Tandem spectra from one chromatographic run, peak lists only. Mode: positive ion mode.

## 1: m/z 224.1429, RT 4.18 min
77.0372 | 8%
79.0576 | 6%
91.0546 | 72%
93.0695 | 50%
102.0429 | 7%
103.0552 | 6%
105.0437 | 9%
107.0545 | 5%
119.0531 | 12%
119.0612 | 6%
121.0641 | 54%
147.0806 | 6%
149.0260 | 10%
163.0367 | 21%
165.0544 | 100%
166.0740 | 9%
178.1212 | 7%
222.1057 | 7%

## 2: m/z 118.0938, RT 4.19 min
72.0069 | 86%
81.9737 | 100%

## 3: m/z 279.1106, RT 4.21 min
118.9422 | 27%
135.9444 | 20%
136.9522 | 17%
149.0238 | 100%
153.9571 | 28%
153.9657 | 18%
158.9753 | 18%
162.9680 | 16%
176.9825 | 49%
178.9992 | 26%
179.0131 | 13%
194.9947 | 21%
196.0021 | 24%
202.9988 | 19%
205.0181 | 15%
219.0522 | 17%
238.0524 | 15%
279.1092 | 21%

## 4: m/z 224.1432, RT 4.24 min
79.0547 | 22%
91.0540 | 62%
92.0600 | 6%
93.0685 | 32%
93.0838 | 7%
102.0454 | 7%
103.0563 | 13%
105.0450 | 8%
106.0653 | 5%
119.0513 | 25%
119.0602 | 9%
121.0668 | 64%
122.0817 | 5%
163.0400 | 5%
165.0557 | 100%
165.0688 | 20%
166.0601 | 6%
171.0144 | 7%

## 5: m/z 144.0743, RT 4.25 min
86.9321 | 1%
95.9121 | 2%
98.0593 | 100%
98.9066 | 2%
99.0611 | 13%
100.0425 | 4%
101.0541 | 4%
113.9622 | 2%
118.0727 | 3%
130.9672 | 5%
131.9800 | 2%
135.0542 | 3%

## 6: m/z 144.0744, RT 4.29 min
84.9594 | 20%
97.0286 | 15%
98.0588 | 100%
98.0755 | 15%
102.9744 | 11%
106.9437 | 12%
113.9638 | 13%
115.0417 | 6%
115.0778 | 7%
116.9724 | 13%
117.9048 | 5%
118.9409 | 14%

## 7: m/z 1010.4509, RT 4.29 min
85.0295 | 8%
145.0497 | 21%
146.0546 | 8%
163.0612 | 48%
163.0810 | 9%
165.0768 | 10%
183.0868 | 100%
183.1153 | 11%
184.0936 | 15%
271.0848 | 9%
308.1157 | 7%
325.0825 | 10%
325.1122 | 82%
345.1380 | 28%
487.1566 | 7%
503.6060 | 8%
507.1917 | 13%
1010.4565 | 9%

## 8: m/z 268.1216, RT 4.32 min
94.0377 | 2%
109.0516 | 2%
119.0352 | 11%
136.0618 | 100%
137.0469 | 6%
137.0637 | 12%

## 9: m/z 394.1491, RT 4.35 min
84.0415 | 57%
130.0490 | 71%
131.0720 | 72%
150.0267 | 43%
174.0527 | 55%
175.0392 | 100%
176.0745 | 73%
190.0952 | 37%
191.0898 | 53%
191.0996 | 41%
202.0532 | 43%
219.0749 | 58%
229.0627 | 45%
247.0962 | 49%
263.1289 | 68%
265.0845 | 40%
332.1288 | 67%
376.1071 | 49%

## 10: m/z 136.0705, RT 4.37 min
89.9392 | 11%
92.0229 | 9%
96.0471 | 12%
103.9023 | 9%
105.0383 | 14%
109.0484 | 9%
119.0349 | 100%
125.9583 | 8%

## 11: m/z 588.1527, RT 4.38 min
136.0640 | 24%
207.9875 | 38%
226.0053 | 45%
235.9840 | 14%
248.9933 | 28%
250.0013 | 64%
250.1196 | 14%
268.1054 | 17%
280.0128 | 13%
292.0074 | 22%
304.0156 | 21%
339.0265 | 20%
340.0349 | 100%
342.0251 | 12%
394.0489 | 13%
453.0633 | 21%
457.0851 | 22%
498.0851 | 14%

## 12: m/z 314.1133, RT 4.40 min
97.0284 | 23%
119.0366 | 6%
136.0620 | 100%
137.0436 | 3%
137.0653 | 9%
143.0142 | 3%
161.0278 | 2%
162.0769 | 2%
164.0566 | 9%
165.0536 | 2%
178.0703 | 6%
178.1010 | 2%
179.0372 | 2%
248.0775 | 5%
250.0916 | 2%
278.0600 | 2%
278.0717 | 4%
296.0818 | 5%
